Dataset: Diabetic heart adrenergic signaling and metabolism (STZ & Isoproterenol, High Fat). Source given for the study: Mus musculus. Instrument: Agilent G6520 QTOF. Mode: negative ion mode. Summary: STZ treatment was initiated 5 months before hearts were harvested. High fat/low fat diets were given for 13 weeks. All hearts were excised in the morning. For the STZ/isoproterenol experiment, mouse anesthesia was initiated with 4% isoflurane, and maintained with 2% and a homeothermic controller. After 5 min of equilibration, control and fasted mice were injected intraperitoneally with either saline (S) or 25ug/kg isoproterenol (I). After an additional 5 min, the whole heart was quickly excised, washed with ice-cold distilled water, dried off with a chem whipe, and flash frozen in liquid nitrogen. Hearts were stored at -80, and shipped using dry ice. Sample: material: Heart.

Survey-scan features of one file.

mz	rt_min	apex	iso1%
176.047	13.81	9.4e2	-
132.869	13.81	9.0e2	-
673.366	13.81	8.3e2	-
517.286	13.81	7.4e2	-
637.347	13.81	6.7e2	-
347.088	13.81	6.6e2	-
318.150	13.81	6.2e2	-
365.219	13.81	5.7e2	-
268.906	13.83	8.1e2	-
290.907	13.83	6.2e2	-
463.271	13.85	9.3e2	-
435.277	13.85	8.8e2	-
233.051	13.85	8.1e2	-
939.007	13.85	7.8e2	-
408.279	13.85	6.8e2	-
290.910	13.85	6.3e2	-
289.063	13.85	6.1e2	-
120.036	13.85	6.0e2	-
490.286	13.86	7.3e2	-
529.291	13.86	6.5e2	-
447.271	13.91	1.1e3	-
299.821	13.91	7.2e2	-
405.163	13.91	7.0e2	-
435.284	13.93	9.3e2	-
459.311	13.93	7.7e2	-
405.157	13.93	6.9e2	-
221.842	13.93	6.8e2	-
828.990	13.95	1.1e3	-
617.347	13.95	7.6e2	-
473.279	13.95	7.4e2	-
444.237	13.95	6.8e2	-
318.145	13.96	5.8e2	-
311.906	13.96	5.8e2	-
617.354	14.00	7.8e2	-
475.298	14.00	7.6e2	-
176.981	14.00	6.2e2	-
603.962	14.03	8.4e2	-
442.140	14.03	6.2e2	-
450.307	14.03	5.6e2	-
416.271	14.05	1.0e3	-
156.947	14.06	8.1e2	-
209.933	14.06	7.7e2	-
491.269	14.06	7.2e2	-
505.277	14.06	6.7e2	-
347.092	14.06	6.5e2	-
281.251	14.06	5.9e2	-
276.047	14.06	5.8e2	-
958.241	14.08	8.5e2	-
691.977	14.08	6.0e2	-
248.972	14.10	8.5e2	-
488.289	14.10	7.1e2	-
490.286	14.10	5.8e2	-
459.299	14.11	7.5e2	-
444.241	14.11	5.9e2	-
257.820	14.13	8.2e2	-
405.158	14.13	6.5e2	-
473.287	14.15	9.9e2	-
513.294	14.15	7.2e2	-
361.192	14.15	6.6e2	-
442.134	14.15	5.9e2	-
443.134	14.16	7.2e2	-
406.248	14.16	6.4e2	-
211.933	14.16	6.3e2	-
120.039	14.16	6.2e2	-
233.047	14.18	8.2e2	-
432.265	14.18	7.5e2	-
404.231	14.18	7.5e2	-
263.008	14.20	9.1e2	-
211.079	14.20	6.9e2	-
289.909	14.21	8.3e2	-
530.312	14.21	5.6e2	-
459.305	14.23	8.4e2	-
116.071	14.25	5.6e2	-
463.277	14.26	1.1e3	-
235.922	14.26	6.7e2	-
444.247	14.26	5.8e2	-
177.038	14.28	6.6e2	-
170.833	14.28	5.7e2	-
501.268	14.30	1.0e3	-
390.253	14.31	9.7e2	-
327.022	14.31	9.1e2	-
253.017	14.31	6.0e2	-
408.278	14.33	7.2e2	-
248.976	14.33	6.6e2	-
448.275	14.34	6.5e2	-
174.062	14.36	8.2e2	-
490.286	14.36	6.9e2	-
513.293	14.38	8.0e2	-
491.262	14.38	7.2e2	-
637.353	14.38	6.0e2	-
311.906	14.38	5.8e2	-
365.226	14.39	6.4e2	-
304.169	14.39	5.7e2	-
635.357	14.41	1.0e3	-
366.889	14.41	7.6e2	-
268.901	14.43	1.0e3	-
188.939	14.43	6.7e2	-
517.281	14.43	6.6e2	-
209.935	14.44	8.7e2	-
257.926	14.44	7.2e2	-
435.279	14.46	9.7e2	-
408.284	14.46	7.3e2	-
221.840	14.46	6.7e2	-
617.347	14.48	8.5e2	-
529.290	14.49	7.1e2	-
442.138	14.49	6.9e2	-
116.963	14.51	1.2e3	-
1017.962	14.51	1.1e3	-
290.907	14.51	7.4e2	-
405.158	14.53	8.6e2	-
347.090	14.53	7.4e2	-
423.277	14.53	6.4e2	-
515.287	14.54	8.9e2	-
306.077	14.54	8.6e2	-
448.269	14.54	7.6e2	-
421.233	14.54	7.6e2	-
473.282	14.56	1.0e3	-
388.130	14.56	6.3e2	-
341.032	14.56	5.9e2	-
459.309	14.58	8.9e2	-
408.286	14.58	8.0e2	-
211.934	14.58	6.7e2	-
273.886	14.58	6.5e2	-
177.039	14.58	6.4e2	-
529.296	14.59	7.4e2	-
488.276	14.59	6.7e2	-
211.077	14.59	6.2e2	-
138.940	14.61	9.5e2	-
486.255	14.63	6.8e2	-
404.230	14.63	6.0e2	-
339.036	14.66	9.7e2	-
505.277	14.68	8.2e2	-
476.332	14.68	5.8e2	-
347.215	14.69	7.1e2	-
275.219	14.69	6.7e2	-
404.236	14.69	6.6e2	-
459.300	14.71	7.7e2	-
408.279	14.71	7.5e2	-
281.249	14.71	6.2e2	-
192.911	14.71	6.0e2	-
293.894	14.73	6.8e2	-
261.128	14.73	6.5e2	-
195.033	14.73	6.4e2	-
299.821	14.74	1.1e3	-
530.316	14.74	6.8e2	-
192.070	14.76	6.1e2	-
442.132	14.76	5.7e2	-
263.005	14.78	9.5e2	-
693.974	14.78	6.6e2	-
582.368	14.79	6.1e2	-
607.383	14.83	5.7e2	-
470.255	14.84	8.1e2	-
253.019	14.84	6.2e2	-
441.131	14.86	1.1e3	-
257.819	14.86	9.6e2	-
444.239	14.86	6.5e2	-
304.169	14.86	6.3e2	-
235.924	14.88	7.1e2	-
462.268	14.88	6.9e2	-
491.270	14.89	7.1e2	-
450.311	14.89	6.1e2	-
209.935	14.91	7.8e2	-
1009.995	14.91	6.7e2	-
278.153	14.91	6.4e2	-
311.902	14.91	6.0e2	-
423.280	14.91	5.8e2	-
418.244	14.93	5.9e2	-
312.907	14.94	1.1e3	-
637.345	14.94	6.6e2	-
513.290	14.94	6.3e2	-
116.072	14.94	6.2e2	-
361.188	14.96	5.8e2	-
476.335	14.97	7.2e2	-
270.899	14.99	9.0e2	-
673.363	14.99	8.8e2	-
711.945	14.99	7.9e2	-
329.093	14.99	6.0e2	-
155.947	15.01	8.1e2	-
273.884	15.01	7.7e2	-
294.892	15.01	7.4e2	-
448.274	15.01	6.9e2	-
529.290	15.01	6.0e2	-
306.076	15.02	1.1e3	-
156.947	15.02	9.3e2	-
347.093	15.02	9.2e2	-
290.905	15.02	7.9e2	-
248.976	15.02	7.9e2	-
432.269	15.04	9.5e2	-
459.305	15.04	8.8e2	-
116.930	15.06	1.1e3	-
260.921	15.06	5.8e2	-
327.020	15.07	8.6e2	-
517.276	15.07	7.5e2	-
341.030	15.07	5.6e2	-
459.313	15.09	9.1e2	-
476.329	15.09	7.4e2	-
326.024	15.09	6.8e2	-
505.279	15.09	6.7e2	-
470.261	15.09	6.2e2	-
582.369	15.09	6.2e2	-
423.275	15.09	5.8e2	-
519.278	15.09	5.6e2	-
290.911	15.11	7.1e2	-
253.015	15.11	6.4e2	-
257.925	15.12	1.1e3	-
390.254	15.14	1.1e3	-
462.278	15.14	9.2e2	-
255.823	15.14	8.8e2	-
444.242	15.14	7.8e2	-
448.275	15.14	6.5e2	-
530.311	15.14	6.1e2	-
155.949	15.16	9.6e2	-
263.006	15.16	9.2e2	-
290.907	15.17	9.5e2	-
215.915	15.17	6.0e2	-
463.281	15.19	1.1e3	-
475.300	15.19	9.1e2	-
490.294	15.19	8.4e2	-
637.345	15.21	7.2e2	-
289.913	15.22	8.3e2	-
233.059	15.22	8.1e2	-
283.265	15.26	1.2e3	-
141.017	15.26	8.4e2	-
297.821	15.27	1.0e3	-
473.280	15.27	9.1e2	-
339.035	15.27	8.9e2	-
366.886	15.27	8.0e2	-
273.883	15.27	5.6e2	-
405.163	15.29	7.0e2	-
364.239	15.29	6.7e2	-
617.354	15.32	8.1e2	-
311.904	15.32	6.7e2	-
419.277	15.32	6.1e2	-
477.274	15.32	5.8e2	-
289.909	15.36	1.0e3	-
421.228	15.36	8.3e2	-
418.245	15.36	6.6e2	-
464.272	15.36	6.2e2	-
306.076	15.37	1.2e3	-
529.291	15.37	7.4e2	-
405.155	15.37	6.8e2	-
304.171	15.37	6.8e2	-
404.232	15.37	6.5e2	-
276.053	15.37	5.7e2	-
275.107	15.39	8.4e2	-
250.980	15.39	7.4e2	-
278.152	15.39	5.8e2	-
162.839	15.41	1.1e3	-
176.046	15.41	1.0e3	-
219.846	15.42	8.8e2	-
530.318	15.42	7.3e2	-
527.279	15.42	5.9e2	-
603.961	15.44	1.2e3	-
488.285	15.46	1.2e3	-
423.271	15.46	8.3e2	-
347.212	15.46	6.9e2	-
515.284	15.47	9.3e2	-
259.922	15.47	7.4e2	-
444.243	15.47	6.7e2	-
517.274	15.49	7.5e2	-
991.952	15.49	7.5e2	-
197.958	15.49	5.8e2	-
327.023	15.51	9.4e2	-
116.962	15.51	8.0e2	-
475.294	15.52	7.8e2	-
477.272	15.52	7.2e2	-
253.021	15.52	5.9e2	-
326.026	15.52	5.8e2	-
195.034	15.52	5.6e2	-
517.290	15.57	7.7e2	-
257.823	15.57	6.9e2	-
446.253	15.57	6.5e2	-
299.822	15.59	8.4e2	-
475.300	15.60	8.0e2	-
530.323	15.62	5.9e2	-
370.869	15.62	5.9e2	-
212.931	15.62	5.8e2	-
515.288	15.64	8.3e2	-
470.258	15.64	7.6e2	-
116.963	15.65	1.1e3	-
490.290	15.65	7.6e2	-
278.156	15.65	5.6e2	-
459.311	15.67	1.1e3	-
327.026	15.67	8.8e2	-
711.941	15.67	8.2e2	-
473.284	15.69	9.8e2	-
235.925	15.70	7.3e2	-
607.382	15.70	6.5e2	-
302.931	15.70	5.8e2	-
257.820	15.72	9.0e2	-
270.902	15.72	8.8e2	-
297.824	15.75	1.2e3	-
490.300	15.75	7.2e2	-
311.905	15.75	6.6e2	-
365.892	15.75	5.9e2	-
366.888	15.79	1.2e3	-
294.889	15.79	7.6e2	-
255.825	15.79	6.8e2	-
276.049	15.79	6.1e2	-
195.035	15.79	6.0e2	-
470.254	15.80	7.1e2	-
321.195	15.80	6.3e2	-
235.919	15.80	5.7e2	-
513.294	15.82	7.7e2	-
421.235	15.82	6.5e2	-
314.906	15.82	5.9e2	-
432.267	15.84	8.7e2	-
418.242	15.84	7.8e2	-
299.819	15.84	7.8e2	-
504.297	15.84	7.2e2	-
188.941	15.84	6.8e2	-
423.271	15.84	6.6e2	-
390.251	15.85	1.2e3	-
459.310	15.85	7.9e2	-
160.843	15.87	1.1e3	-
475.293	15.87	7.8e2	-
270.899	15.87	6.5e2	-
364.238	15.87	6.4e2	-
195.033	15.87	6.1e2	-
259.922	15.89	8.1e2	-
275.103	15.89	7.6e2	-
156.951	15.89	7.5e2	-
281.249	15.89	6.1e2	-
938.998	15.90	8.9e2	-
423.276	15.90	8.0e2	-
116.072	15.90	6.3e2	-
699.386	15.90	5.9e2	-
211.078	15.92	7.1e2	-
221.844	15.92	6.7e2	-
472.258	15.94	7.2e2	-
278.158	15.95	6.9e2	-
404.230	15.95	5.9e2	-
421.225	15.95	5.8e2	-
249.037	15.97	1.1e3	-
473.279	15.97	9.7e2	-
441.134	15.97	8.7e2	-
532.313	15.97	5.9e2	-
491.264	15.99	8.4e2	-
297.825	16.00	1.3e3	-
273.884	16.00	7.0e2	-
365.225	16.00	6.8e2	-
476.332	16.02	1.0e3	-
162.840	16.02	1.0e3	-
233.046	16.02	9.3e2	-
396.868	16.02	6.2e2	-
459.302	16.04	7.3e2	-
250.982	16.05	6.9e2	-
661.375	16.05	6.2e2	-
504.301	16.07	7.1e2	-
347.091	16.07	6.5e2	-
445.276	16.09	5.9e2	-
443.129	16.09	5.7e2	-
270.897	16.10	8.3e2	-
582.375	16.10	6.3e2	-
444.243	16.12	8.4e2	-
311.907	16.15	8.9e2	-
475.299	16.15	7.9e2	-
421.233	16.15	7.5e2	-
347.210	16.15	6.3e2	-
327.021	16.17	9.5e2	-
513.290	16.17	6.6e2	-
365.229	16.17	5.6e2	-
306.076	16.19	1.1e3	-
491.269	16.19	1.0e3	-
274.054	16.19	1.0e3	-
274.880	16.19	8.8e2	-
141.016	16.19	8.0e2	-
259.920	16.19	6.7e2	-
637.344	16.20	6.7e2	-
671.335	16.20	5.8e2	-
156.947	16.22	1.0e3	-
290.907	16.22	8.4e2	-
693.972	16.22	6.9e2	-
635.358	16.24	9.6e2	-
418.244	16.24	7.3e2	-
199.806	16.24	6.2e2	-
1135.998	16.27	5.7e2	-
257.926	16.28	8.2e2	-
366.886	16.32	1.3e3	-
283.264	16.32	1.1e3	-
255.822	16.32	1.0e3	-
235.923	16.32	7.7e2	-
177.035	16.32	7.4e2	-
423.274	16.33	8.2e2	-
278.154	16.33	5.6e2	-
116.964	16.35	1.1e3	-
257.928	16.35	9.0e2	-
475.296	16.35	7.5e2	-
248.973	16.35	7.3e2	-
470.258	16.35	7.0e2	-
216.915	16.35	6.1e2	-
459.309	16.37	1.0e3	-
491.272	16.37	8.9e2	-
607.385	16.37	7.6e2	-
530.323	16.37	7.0e2	-
505.272	16.37	6.6e2	-
365.226	16.38	6.4e2	-
492.319	16.38	5.8e2	-
419.262	16.40	7.0e2	-
370.869	16.40	6.1e2	-
